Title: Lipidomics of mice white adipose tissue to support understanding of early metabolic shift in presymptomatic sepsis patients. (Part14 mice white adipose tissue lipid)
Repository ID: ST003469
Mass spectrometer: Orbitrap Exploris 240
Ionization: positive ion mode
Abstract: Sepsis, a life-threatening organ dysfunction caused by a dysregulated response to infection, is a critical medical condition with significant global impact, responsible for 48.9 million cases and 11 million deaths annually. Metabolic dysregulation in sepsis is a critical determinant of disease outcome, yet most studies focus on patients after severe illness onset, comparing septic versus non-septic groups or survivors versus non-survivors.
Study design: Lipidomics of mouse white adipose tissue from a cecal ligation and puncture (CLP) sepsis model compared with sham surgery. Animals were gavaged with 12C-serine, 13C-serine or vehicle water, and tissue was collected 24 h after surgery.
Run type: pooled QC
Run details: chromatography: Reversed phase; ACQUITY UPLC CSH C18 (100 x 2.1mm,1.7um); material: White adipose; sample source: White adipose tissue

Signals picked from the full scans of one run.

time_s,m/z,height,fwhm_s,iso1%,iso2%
836,305.591,2.4e6,3,-,-
836,305.342,2.4e6,4,-,-
836,445.120,2.1e6,6,-,-
836,305.841,2.0e6,3,-,-
836,225.043,1.9e6,4,-,-
836,1080.288,1.8e6,3,-,-
836,1246.360,1.8e6,3,-,-
837,359.028,6.6e6,5,25,17
837,1172.305,5.7e6,4,110,100
837,1185.306,4.3e6,5,-,-
837,227.450,2.1e6,4,-,-
837,823.666,1.8e6,5,-,-
837,764.575,1.3e6,33,-,-
837,1261.372,5.0e6,5,-,-
837,1366.260,2.7e6,5,111,103
837,308.026,1.3e6,5,-,-
837,1234.357,1.2e6,6,-,-
838,1164.280,3.9e6,3,-,-
838,680.582,3.3e6,4,50,-
838,1162.283,2.7e6,5,109,-
838,415.037,2.1e6,5,-,-
838,1166.285,1.8e6,5,-,-
838,718.598,1.7e6,4,-,-
838,1252.218,1.6e6,5,-,-
838,1281.314,1.3e6,5,-,-
839,660.556,5.8e6,3,41,-
839,1082.378,5.0e6,3,99,81
839,1041.191,4.3e6,3,-,-
839,1041.482,4.0e6,3,93,-
839,963.252,3.7e6,3,-,-
839,998.289,3.5e6,4,83,-
839,965.253,3.1e6,3,-,-
839,982.296,2.8e6,3,63,79
839,936.306,2.7e6,3,-,-
839,681.484,2.1e6,24,-,-
839,939.305,1.8e6,3,-,-
839,665.512,1.7e6,4,-,-
839,736.643,1.0e6,3,-,-
839,818.226,7.0e6,4,73,78
839,624.556,6.6e6,4,45,15
